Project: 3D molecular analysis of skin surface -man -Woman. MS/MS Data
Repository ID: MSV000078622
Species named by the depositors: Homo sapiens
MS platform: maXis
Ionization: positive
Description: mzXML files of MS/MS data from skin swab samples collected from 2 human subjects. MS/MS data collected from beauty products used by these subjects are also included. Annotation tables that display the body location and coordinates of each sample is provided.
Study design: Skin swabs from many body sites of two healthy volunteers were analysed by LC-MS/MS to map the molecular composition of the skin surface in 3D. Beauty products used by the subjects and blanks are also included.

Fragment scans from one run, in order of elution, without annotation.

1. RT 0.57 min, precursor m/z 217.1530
	100.077 | 65%
	125.098 | 74%
	128.989 | 63%
	155.103 | 84%
	156.171 | 67%
	158.011 | 39%
	173.002 | 46%
	182.966 | 89%
	183.101 | 100%
	192.996 | 65%
	196.919 | 54%
	215.094 | 74%

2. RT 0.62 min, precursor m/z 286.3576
	124.842 | 83%
	131.106 | 81%
	143.106 | 98%
	149.133 | 93%
	153.120 | 91%
	156.101 | 100%
	157.075 | 98%
	172.960 | 74%
	177.154 | 62%
	193.992 | 74%
	213.184 | 17%
	226.176 | 85%
	227.891 | 9%
	239.932 | 62%
	241.951 | 53%
	275.090 | 81%
	284.771 | 64%

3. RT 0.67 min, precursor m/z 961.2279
	165.092 | 56%
	441.899 | 65%
	572.718 | 54%
	650.798 | 65%
	657.766 | 54%
	688.124 | 73%
	710.973 | 52%
	730.088 | 54%
	743.764 | 58%
	748.743 | 58%
	762.707 | 73%
	781.821 | 79%
	794.378 | 85%
	801.499 | 71%
	812.754 | 54%
	816.280 | 77%
	837.311 | 79%
	870.879 | 60%
	895.554 | 56%
	900.562 | 69%
	910.177 | 71%
	958.008 | 100%

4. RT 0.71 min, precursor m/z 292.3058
	77.945 | 27%
	113.111 | 19%
	115.071 | 53%
	152.950 | 45%
	160.001 | 30%
	160.131 | 100%
	162.137 | 32%
	200.988 | 27%
	204.965 | 35%
	214.893 | 22%
	247.104 | 21%
	250.975 | 17%
	252.971 | 28%
	254.141 | 34%
	272.122 | 48%
	273.213 | 32%
	274.072 | 23%

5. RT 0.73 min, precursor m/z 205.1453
	115.049 | 22%
	118.062 | 27%
	118.085 | 36%
	130.065 | 29%
	132.094 | 36%
	142.061 | 52%
	142.077 | 49%
	143.070 | 24%
	144.086 | 18%
	146.061 | 25%
	163.938 | 20%
	180.977 | 44%
	186.960 | 40%
	188.071 | 100%
	188.170 | 11%
	189.009 | 14%
	189.069 | 32%
	189.107 | 29%
	190.950 | 9%
	195.016 | 29%

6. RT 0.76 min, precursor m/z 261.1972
	120.987 | 89%
	151.098 | 27%
	153.970 | 18%
	171.027 | 66%
	201.886 | 71%
	238.891 | 100%
	261.195 | 27%

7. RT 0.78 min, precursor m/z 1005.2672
	306.000 | 48%
	483.161 | 47%
	515.923 | 33%
	569.817 | 41%
	579.140 | 24%
	609.125 | 36%
	628.726 | 23%
	643.899 | 50%
	666.783 | 30%
	669.761 | 28%
	687.801 | 15%
	709.807 | 53%
	729.825 | 43%
	913.639 | 14%
	919.500 | 47%
	922.023 | 36%
	943.991 | 100%
	944.110 | 39%
	944.995 | 59%
	945.981 | 35%
	979.821 | 22%
	1002.012 | 37%

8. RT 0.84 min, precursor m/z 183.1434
	97.971 | 31%
	113.963 | 19%
	114.962 | 13%
	118.945 | 15%
	123.045 | 18%
	126.968 | 16%
	128.962 | 13%
	138.128 | 18%
	141.958 | 100%
	141.983 | 18%
	143.958 | 23%
	143.995 | 17%
	154.055 | 17%
	156.139 | 15%
	158.973 | 14%
	159.079 | 17%
	159.968 | 45%
	163.872 | 15%
	163.941 | 14%
	164.964 | 21%
	176.947 | 23%
	181.084 | 14%

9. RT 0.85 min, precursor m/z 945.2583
	321.374 | 13%
	433.913 | 36%
	452.214 | 21%
	531.798 | 62%
	569.093 | 11%
	579.270 | 89%
	627.873 | 36%
	720.758 | 72%
	723.999 | 57%
	733.835 | 81%
	734.633 | 21%
	746.366 | 81%
	761.010 | 60%
	781.193 | 43%
	783.414 | 13%
	799.912 | 85%
	822.135 | 66%
	828.400 | 100%
	847.753 | 64%
	866.112 | 70%

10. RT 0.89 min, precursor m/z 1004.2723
	183.098 | 34%
	184.104 | 37%
	270.068 | 18%
	398.997 | 23%
	532.284 | 22%
	543.688 | 16%
	664.914 | 24%
	764.313 | 43%
	793.095 | 14%
	802.920 | 21%
	849.834 | 48%
	861.358 | 5%
	863.005 | 27%
	914.024 | 19%
	922.018 | 27%
	943.990 | 100%
	944.999 | 50%
	945.994 | 17%
	946.777 | 16%
	964.461 | 21%

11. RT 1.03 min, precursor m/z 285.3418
	97.067 | 54%
	99.926 | 42%
	107.072 | 47%
	117.090 | 44%
	130.999 | 46%
	156.888 | 49%
	177.186 | 71%
	198.878 | 47%
	201.177 | 48%
	225.035 | 44%
	229.119 | 48%
	239.245 | 40%
	243.225 | 45%
	244.957 | 60%
	247.007 | 47%
	263.038 | 45%
	265.079 | 46%
	265.247 | 71%
	283.145 | 46%
	283.175 | 48%
	283.254 | 67%
	283.282 | 100%

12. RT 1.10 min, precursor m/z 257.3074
	103.075 | 77%
	148.973 | 61%
	149.133 | 61%
	151.113 | 100%
	163.157 | 95%
	185.982 | 61%
	201.129 | 80%
	210.890 | 57%
	211.135 | 64%
	214.996 | 93%
	216.916 | 66%
	218.981 | 61%
	219.016 | 59%
	219.208 | 52%
	221.023 | 59%
	236.930 | 52%
	239.146 | 56%
	239.270 | 84%
	241.206 | 66%
	255.201 | 84%
	255.227 | 57%
	255.262 | 64%

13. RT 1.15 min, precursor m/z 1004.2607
	288.777 | 18%
	517.148 | 8%
	539.566 | 14%
	542.820 | 16%
	588.023 | 19%
	607.069 | 20%
	699.923 | 6%
	718.970 | 14%
	752.723 | 7%
	755.542 | 15%
	811.864 | 23%
	821.793 | 14%
	885.377 | 14%
	891.801 | 21%
	894.750 | 17%
	897.055 | 10%
	914.180 | 12%
	926.706 | 15%
	943.990 | 100%
	944.642 | 9%
	944.998 | 22%
	996.634 | 13%

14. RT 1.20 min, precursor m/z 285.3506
	91.053 | 82%
	98.110 | 70%
	137.976 | 75%
	150.986 | 74%
	159.116 | 86%
	205.125 | 60%
	209.194 | 53%
	235.267 | 49%
	237.004 | 60%
	239.014 | 100%
	241.952 | 67%
	242.175 | 100%
	242.924 | 72%
	244.988 | 77%
	246.982 | 53%
	247.235 | 72%
	265.254 | 67%
	283.038 | 51%

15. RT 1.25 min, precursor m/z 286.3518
	128.109 | 83%
	164.081 | 100%
	181.074 | 85%
	187.167 | 42%
	191.176 | 51%
	231.053 | 63%
	239.941 | 49%
	243.194 | 58%
	244.982 | 60%
	265.250 | 15%
	284.163 | 71%
	284.197 | 74%
	284.268 | 58%
	284.294 | 55%

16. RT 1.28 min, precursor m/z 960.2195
	107.968 | 100%
	418.033 | 86%
	569.974 | 54%
	592.828 | 68%
	592.930 | 72%
	626.802 | 20%
	681.865 | 40%
	703.750 | 46%
	715.793 | 56%
	784.388 | 80%
	807.906 | 68%
	839.195 | 74%
	839.339 | 90%
	848.002 | 44%
	864.917 | 56%
	891.450 | 98%
	911.961 | 38%
	915.516 | 60%
	948.032 | 44%
	954.083 | 46%
	956.666 | 56%
	958.069 | 82%

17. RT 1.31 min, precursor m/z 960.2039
	436.403 | 100%
	530.591 | 56%
	644.863 | 57%
	681.750 | 59%
	752.608 | 76%
	791.476 | 94%
	847.886 | 57%
	859.828 | 57%
	863.198 | 67%
	864.730 | 37%
	871.343 | 30%
	886.787 | 28%
	900.043 | 30%
	910.418 | 28%
	940.805 | 59%
	957.989 | 52%

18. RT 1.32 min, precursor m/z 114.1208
	113.024 | 42%
	113.962 | 53%
	114.055 | 39%
	114.091 | 100%

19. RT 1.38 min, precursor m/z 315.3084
	132.834 | 13%
	189.116 | 84%
	201.002 | 84%
	234.901 | 100%
	257.993 | 42%
	268.869 | 82%
	271.263 | 61%
	273.048 | 29%
	291.044 | 58%

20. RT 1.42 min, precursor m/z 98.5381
	97.039 | 100%

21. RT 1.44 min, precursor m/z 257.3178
	117.088 | 80%
	167.993 | 95%
	195.025 | 82%
	221.035 | 89%
	255.112 | 100%

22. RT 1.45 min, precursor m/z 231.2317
	91.976 | 52%
	113.964 | 52%
	120.855 | 95%
	143.995 | 56%
	146.974 | 56%
	158.962 | 68%
	158.993 | 76%
	161.960 | 71%
	162.964 | 29%
	174.032 | 62%
	174.976 | 75%
	179.119 | 100%
	190.967 | 44%
	195.915 | 44%
	209.975 | 81%
	214.890 | 59%
	229.097 | 78%

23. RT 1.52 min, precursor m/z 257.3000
	95.083 | 68%
	111.125 | 76%
	117.097 | 76%
	154.161 | 44%
	178.013 | 66%
	195.909 | 76%
	200.895 | 76%
	204.965 | 53%
	219.128 | 49%
	219.992 | 56%
	226.147 | 100%
	237.050 | 56%
	239.150 | 61%
	241.002 | 53%
	249.019 | 73%

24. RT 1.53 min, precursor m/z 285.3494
	180.103 | 80%
	192.971 | 47%
	219.927 | 84%
	223.991 | 71%
	239.011 | 100%
	241.952 | 91%
	242.224 | 42%
	244.033 | 56%
	251.196 | 80%
	266.256 | 93%

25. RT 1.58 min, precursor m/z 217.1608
	115.982 | 84%
	132.001 | 91%
	174.027 | 73%
	174.944 | 100%
	174.994 | 49%
	176.929 | 78%
	177.125 | 18%
	178.911 | 80%
	183.101 | 95%
	203.986 | 95%
	205.929 | 84%
	207.087 | 73%
	214.945 | 60%
	215.059 | 67%
	215.100 | 69%

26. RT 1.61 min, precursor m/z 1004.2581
	351.897 | 23%
	395.313 | 18%
	437.090 | 15%
	490.867 | 29%
	535.770 | 14%
	543.813 | 27%
	711.340 | 22%
	719.696 | 19%
	735.394 | 15%
	790.234 | 34%
	809.768 | 17%
	816.224 | 14%
	820.818 | 17%
	821.000 | 14%
	834.476 | 14%
	849.881 | 23%
	880.388 | 21%
	893.876 | 17%
	925.368 | 15%
	943.995 | 100%
	945.008 | 27%
	945.977 | 20%

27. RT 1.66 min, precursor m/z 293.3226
	118.005 | 36%
	139.041 | 28%
	141.949 | 18%
	143.018 | 22%
	147.046 | 32%
	151.042 | 36%
	155.071 | 44%
	158.925 | 47%
	160.134 | 100%
	188.006 | 40%
	231.135 | 29%
	273.216 | 34%
	274.218 | 26%
	277.216 | 32%

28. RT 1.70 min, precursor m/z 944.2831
	199.904 | 18%
	345.987 | 80%
	529.914 | 98%
	614.169 | 60%
	688.788 | 60%
	694.271 | 64%
	697.872 | 62%
	703.023 | 56%
	760.929 | 29%
	767.915 | 60%
	777.156 | 31%
	816.349 | 33%
	819.918 | 100%
	833.821 | 55%
	871.725 | 71%
	923.947 | 55%
	929.101 | 51%

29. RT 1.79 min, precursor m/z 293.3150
	100.969 | 28%
	115.963 | 29%
	118.052 | 38%
	119.051 | 35%
	127.100 | 31%
	130.999 | 28%
	135.075 | 30%
	139.038 | 71%
	160.137 | 100%
	161.135 | 35%
	163.035 | 33%
	165.050 | 33%
	166.085 | 30%
	205.025 | 31%
	208.901 | 31%
	228.998 | 37%
	247.063 | 36%
	250.982 | 28%
	252.984 | 44%
	273.220 | 40%
	274.227 | 36%
	291.251 | 36%

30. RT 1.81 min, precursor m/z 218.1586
	91.108 | 65%
	101.061 | 71%
	108.927 | 59%
	114.956 | 70%
	125.985 | 56%
	131.015 | 62%
	136.113 | 39%
	140.960 | 76%
	141.933 | 86%
	153.007 | 65%
	159.106 | 67%
	165.046 | 85%
	167.924 | 68%
	174.992 | 50%
	178.981 | 77%
	183.102 | 61%
	183.136 | 86%
	190.890 | 56%
	192.997 | 74%
	196.986 | 100%
	198.987 | 79%
	199.949 | 44%

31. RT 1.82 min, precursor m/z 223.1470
	97.862 | 64%
	97.970 | 67%
	128.973 | 69%
	140.998 | 72%
	141.965 | 100%
	142.063 | 41%
	152.014 | 53%
	168.011 | 36%
	182.974 | 33%
	187.984 | 80%
	189.124 | 87%
	189.241 | 73%
	193.115 | 84%
	197.011 | 69%
	205.096 | 31%
	207.027 | 38%

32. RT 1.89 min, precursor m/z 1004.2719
	319.092 | 31%
	406.833 | 30%
	422.811 | 32%
	575.502 | 17%
	593.919 | 26%
	598.174 | 21%
	637.256 | 31%
	674.786 | 35%
	750.617 | 37%
	836.850 | 25%
	891.319 | 36%
	896.048 | 20%
	908.012 | 26%
	917.286 | 17%
	924.859 | 25%
	942.081 | 39%
	943.657 | 29%
	943.992 | 89%
	944.079 | 32%
	944.152 | 14%
	944.994 | 100%
	998.758 | 20%

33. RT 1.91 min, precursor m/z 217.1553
	98.956 | 71%
	114.964 | 60%
	121.063 | 69%
	130.999 | 58%
	143.006 | 53%
	143.993 | 53%
	151.878 | 8%
	156.044 | 71%
	157.079 | 85%
	165.013 | 87%
	169.936 | 84%
	170.975 | 52%
	174.913 | 74%
	174.971 | 40%
	191.041 | 74%
	193.004 | 76%
	195.061 | 100%
	199.954 | 73%
	202.206 | 53%
	205.130 | 87%
	213.225 | 66%
	214.252 | 24%

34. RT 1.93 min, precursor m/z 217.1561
	119.051 | 74%
	128.991 | 50%
	141.085 | 35%
	144.084 | 55%
	144.964 | 92%
	161.985 | 18%
	171.991 | 27%
	174.997 | 77%
	177.048 | 85%
	178.973 | 34%
	182.060 | 60%
	183.099 | 76%
	201.118 | 85%
	208.177 | 100%
	215.083 | 71%
	215.118 | 66%

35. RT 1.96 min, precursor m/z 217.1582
	94.920 | 10%
	136.968 | 68%
	149.014 | 30%
	174.992 | 82%
	176.028 | 62%
	176.929 | 72%
	183.098 | 64%
	185.080 | 100%

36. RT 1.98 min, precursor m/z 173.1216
	88.888 | 100%
	130.004 | 40%
	142.966 | 54%
	151.017 | 64%
	155.071 | 40%
	158.119 | 71%
	171.066 | 62%

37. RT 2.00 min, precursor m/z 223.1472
	141.957 | 100%
	144.003 | 33%
	149.012 | 40%
	159.971 | 32%
	161.090 | 31%
	165.054 | 40%
	181.934 | 39%
	181.953 | 52%
	182.964 | 77%
	182.985 | 33%
	183.988 | 33%
	184.998 | 51%
	189.140 | 43%
	197.008 | 32%
	200.968 | 38%
	203.964 | 35%
	205.088 | 47%
	207.144 | 49%
	207.927 | 40%
	215.074 | 41%
	223.146 | 44%

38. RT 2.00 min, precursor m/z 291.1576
	96.070 | 30%
	105.034 | 21%
	123.043 | 33%
	138.988 | 26%
	139.039 | 40%
	144.101 | 29%
	158.114 | 40%
	160.107 | 33%
	160.135 | 100%
	162.059 | 27%
	165.059 | 38%
	166.062 | 30%
	189.039 | 33%
	198.023 | 25%
	207.061 | 21%
	214.077 | 33%
	271.033 | 23%
	272.940 | 32%
	273.078 | 31%
	273.219 | 23%
	275.219 | 27%
	276.161 | 23%

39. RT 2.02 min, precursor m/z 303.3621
	110.898 | 50%
	122.046 | 31%
	137.059 | 100%
	138.060 | 66%
	153.167 | 32%
	181.068 | 30%
	193.857 | 30%
	213.089 | 40%
	225.136 | 22%
	227.060 | 38%
	236.994 | 40%
	256.105 | 57%
	258.099 | 40%
	259.911 | 23%
	263.852 | 35%
	267.120 | 28%
	267.901 | 27%
	270.012 | 23%
	273.032 | 18%
	273.111 | 28%
	284.006 | 27%
	301.049 | 50%

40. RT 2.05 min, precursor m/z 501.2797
	136.178 | 61%
	139.042 | 100%
	189.148 | 65%
	203.055 | 79%
	232.880 | 30%
	243.964 | 61%
	254.090 | 52%
	254.817 | 20%
	296.140 | 8%
	341.053 | 71%
	363.794 | 50%
	365.420 | 24%
	390.105 | 39%
	403.209 | 50%
	411.881 | 47%
	424.047 | 68%
	499.363 | 48%

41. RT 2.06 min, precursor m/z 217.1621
	100.991 | 49%
	126.972 | 93%
	153.002 | 70%
	160.994 | 64%
	174.997 | 71%
	189.162 | 100%
	193.004 | 78%
	215.065 | 63%
	215.129 | 70%

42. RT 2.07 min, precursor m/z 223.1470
	111.985 | 69%
	127.134 | 100%
	130.990 | 43%
	141.109 | 60%
	141.962 | 57%
	143.106 | 62%
	159.968 | 48%
	160.114 | 52%
	161.024 | 45%
	165.036 | 77%
	169.039 | 86%
	175.972 | 66%
	178.034 | 94%
	182.985 | 57%
	189.135 | 85%
	197.064 | 62%
	207.113 | 42%
	207.987 | 52%
	211.020 | 94%
	211.057 | 72%
	221.074 | 63%
	221.165 | 65%

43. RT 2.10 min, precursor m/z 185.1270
	75.093 | 14%
	96.011 | 33%
	97.967 | 21%
	125.057 | 42%
	127.900 | 32%
	128.946 | 34%
	139.039 | 21%
	141.958 | 100%
	142.978 | 29%
	154.057 | 11%
	155.039 | 37%
	163.116 | 38%
	167.113 | 25%
	167.146 | 30%
	170.065 | 30%
	176.836 | 6%

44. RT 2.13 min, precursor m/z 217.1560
	94.897 | 58%
	121.013 | 56%
	130.999 | 63%
	140.913 | 63%
	141.914 | 70%
	145.017 | 73%
	159.890 | 10%
	176.934 | 59%
	186.928 | 58%
	193.002 | 66%
	194.936 | 51%
	195.011 | 73%
	195.205 | 34%
	199.951 | 100%
	215.016 | 39%

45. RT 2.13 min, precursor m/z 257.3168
	96.091 | 52%
	98.093 | 57%
	98.978 | 66%
	162.099 | 50%
	167.074 | 47%
	181.047 | 78%
	183.101 | 64%
	184.123 | 67%
	188.072 | 72%
	195.039 | 55%
	211.940 | 67%
	215.001 | 53%
	219.211 | 95%
	223.057 | 72%
	224.215 | 55%
	229.064 | 100%
	238.055 | 90%
	239.143 | 86%
	240.724 | 21%
	241.107 | 78%
	255.058 | 50%
	257.319 | 97%

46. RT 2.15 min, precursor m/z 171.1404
	98.095 | 24%
	99.035 | 47%
	108.998 | 79%
	109.102 | 56%
	110.976 | 82%
	123.117 | 37%
	128.951 | 56%
	148.975 | 58%
	152.985 | 29%
	154.938 | 69%
	155.034 | 87%
	156.188 | 55%
	168.794 | 100%
	169.050 | 97%

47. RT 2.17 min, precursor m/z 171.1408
	91.882 | 41%
	98.942 | 37%
	109.102 | 55%
	113.940 | 66%
	124.958 | 48%
	125.098 | 41%
	126.090 | 60%
	130.009 | 64%
	131.932 | 35%
	132.004 | 43%
	141.055 | 43%
	142.990 | 65%
	143.995 | 40%
	148.015 | 22%
	154.970 | 33%
	155.103 | 80%
	169.051 | 100%

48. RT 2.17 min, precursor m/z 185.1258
	97.975 | 19%
	99.041 | 20%
	109.027 | 17%
	111.045 | 19%
	114.958 | 15%
	116.976 | 25%
	128.985 | 27%
	130.947 | 24%
	134.961 | 14%
	135.946 | 28%
	139.993 | 29%
	141.052 | 15%
	141.957 | 100%
	142.961 | 22%
	143.959 | 21%
	144.995 | 22%
	153.060 | 20%
	156.990 | 25%
	163.111 | 12%
	170.060 | 19%
	172.942 | 22%
	183.023 | 27%

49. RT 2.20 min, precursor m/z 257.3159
	114.010 | 100%
	154.104 | 76%
	190.841 | 52%
	199.094 | 50%
	213.929 | 59%
	215.001 | 52%
	217.025 | 60%
	237.114 | 88%
	237.175 | 72%
	240.154 | 76%
	255.117 | 74%
	255.142 | 72%

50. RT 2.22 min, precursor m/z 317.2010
	91.055 | 65%
	106.047 | 38%
	113.964 | 41%
	116.042 | 43%
	122.033 | 46%
	136.052 | 58%
	151.042 | 40%
	170.876 | 53%
	175.060 | 54%
	197.081 | 38%
	199.060 | 37%
	204.077 | 54%
	209.078 | 48%
	211.092 | 38%
	221.038 | 48%
	227.097 | 48%
	235.099 | 100%
	258.873 | 48%
	279.005 | 38%
	281.101 | 40%
	281.123 | 60%
	293.895 | 45%

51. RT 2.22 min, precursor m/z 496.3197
	101.085 | 30%
	124.041 | 32%
	137.061 | 32%
	138.065 | 32%
	153.054 | 43%
	185.078 | 100%
	208.076 | 30%
	227.114 | 39%
	248.074 | 40%
	258.914 | 33%
	258.985 | 31%
	275.061 | 36%
	280.819 | 30%
	281.096 | 30%
	283.091 | 30%
	311.110 | 30%
	317.115 | 34%
	347.130 | 36%
	347.209 | 38%
	403.129 | 29%
	430.327 | 49%
	475.000 | 38%

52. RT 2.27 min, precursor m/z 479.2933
	98.976 | 28%
	109.062 | 29%
	133.107 | 34%
	154.064 | 31%
	166.848 | 28%
	179.039 | 29%
	182.058 | 26%
	197.081 | 27%
	209.080 | 100%
	210.090 | 25%
	217.101 | 26%
	227.086 | 53%
	227.127 | 21%
	283.068 | 40%
	286.041 | 24%
	291.954 | 25%
	299.123 | 27%
	311.106 | 22%
	313.117 | 27%
	322.996 | 29%
	327.214 | 24%
	337.121 | 27%

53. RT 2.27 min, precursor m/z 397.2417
	123.081 | 85%
	188.801 | 41%
	198.110 | 70%
	232.046 | 89%
	299.110 | 35%
	305.071 | 59%
	311.159 | 57%
	319.174 | 46%
	323.121 | 98%
	341.178 | 72%
	345.121 | 70%
	374.205 | 48%
	395.131 | 100%

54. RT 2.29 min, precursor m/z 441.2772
	121.103 | 75%
	123.042 | 68%
	204.857 | 80%
	211.054 | 80%
	251.114 | 45%
	262.912 | 50%
	285.043 | 100%
	288.902 | 70%
	289.065 | 67%
	293.039 | 72%
	303.087 | 50%
	307.014 | 50%
	313.201 | 63%
	345.132 | 70%
	347.684 | 67%
	352.188 | 57%
	372.022 | 73%
	408.142 | 92%
	414.271 | 65%
	417.196 | 68%
	425.101 | 75%
	439.189 | 52%

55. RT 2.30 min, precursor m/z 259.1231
	117.054 | 37%
	131.909 | 36%
	161.912 | 21%
	164.979 | 33%
	183.039 | 48%
	187.995 | 41%
	203.075 | 5%
	227.135 | 43%
	229.987 | 40%
	236.985 | 9%
	237.218 | 36%
	239.045 | 44%
	241.148 | 35%
	245.141 | 43%
	256.914 | 28%
	257.098 | 58%
	257.240 | 100%

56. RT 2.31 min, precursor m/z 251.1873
	116.040 | 68%
	116.967 | 93%
	154.910 | 64%
	174.148 | 53%
	216.937 | 83%
	221.053 | 100%
	236.997 | 68%
	239.811 | 32%
	249.141 | 42%

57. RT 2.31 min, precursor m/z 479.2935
	79.040 | 21%
	109.062 | 21%
	126.064 | 18%
	136.052 | 18%
	153.051 | 17%
	156.039 | 18%
	185.080 | 51%
	194.057 | 20%
	195.069 | 20%
	197.078 | 18%
	209.082 | 100%
	210.084 | 34%
	221.094 | 18%
	223.110 | 18%
	227.094 | 34%
	263.090 | 35%
	282.141 | 18%
	296.120 | 17%
	299.116 | 25%
	311.113 | 17%
	318.999 | 17%
	414.652 | 24%

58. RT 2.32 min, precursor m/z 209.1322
	116.085 | 13%
	135.024 | 94%
	146.964 | 32%
	178.066 | 87%
	179.031 | 100%
	184.128 | 11%
	191.077 | 98%
	195.075 | 100%

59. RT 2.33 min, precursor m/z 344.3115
	93.093 | 15%
	125.060 | 15%
	153.057 | 18%
	154.065 | 15%
	154.838 | 17%
	158.009 | 13%
	181.087 | 16%
	183.087 | 17%
	185.082 | 100%
	185.142 | 16%
	205.062 | 14%
	219.034 | 18%
	227.096 | 14%
	233.111 | 15%
	253.956 | 14%
	283.178 | 15%
	291.165 | 15%
	293.121 | 15%
	309.169 | 24%
	327.204 | 28%
	339.984 | 14%
	342.255 | 15%

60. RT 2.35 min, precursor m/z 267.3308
	128.892 | 56%
	156.967 | 77%
	159.078 | 54%
	180.974 | 33%
	182.006 | 28%
	187.101 | 91%
	193.104 | 89%
	195.155 | 60%
	216.890 | 86%
	227.006 | 93%
	239.149 | 100%
	248.962 | 95%
	249.182 | 53%
	252.959 | 74%
	255.987 | 33%
	265.263 | 56%

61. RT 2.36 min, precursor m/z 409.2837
	139.058 | 32%
	151.037 | 94%
	197.111 | 89%
	261.150 | 100%
	266.869 | 72%
	288.317 | 68%
	313.053 | 72%
	331.218 | 77%
	343.932 | 87%
	371.208 | 85%
	374.047 | 77%
	391.205 | 32%
	406.712 | 36%

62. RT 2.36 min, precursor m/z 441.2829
	101.003 | 64%
	112.030 | 9%
	210.953 | 79%
	239.131 | 47%
	305.016 | 83%
	321.235 | 72%
	325.134 | 77%
	347.179 | 64%
	362.072 | 79%
	384.180 | 83%
	390.081 | 100%
	395.653 | 74%
	400.186 | 55%
	412.709 | 77%
	439.159 | 70%

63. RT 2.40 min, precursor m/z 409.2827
	257.067 | 63%
	260.932 | 87%
	268.044 | 78%
	297.227 | 76%
	323.228 | 73%
	339.991 | 79%
	344.201 | 67%
	347.050 | 75%
	348.018 | 65%
	353.032 | 75%
	354.046 | 100%
	362.811 | 73%
	366.216 | 71%
	367.988 | 67%
	368.224 | 68%
	370.186 | 62%
	371.922 | 67%
	373.147 | 70%
	381.204 | 70%
	404.480 | 65%
	407.082 | 78%
	407.182 | 65%
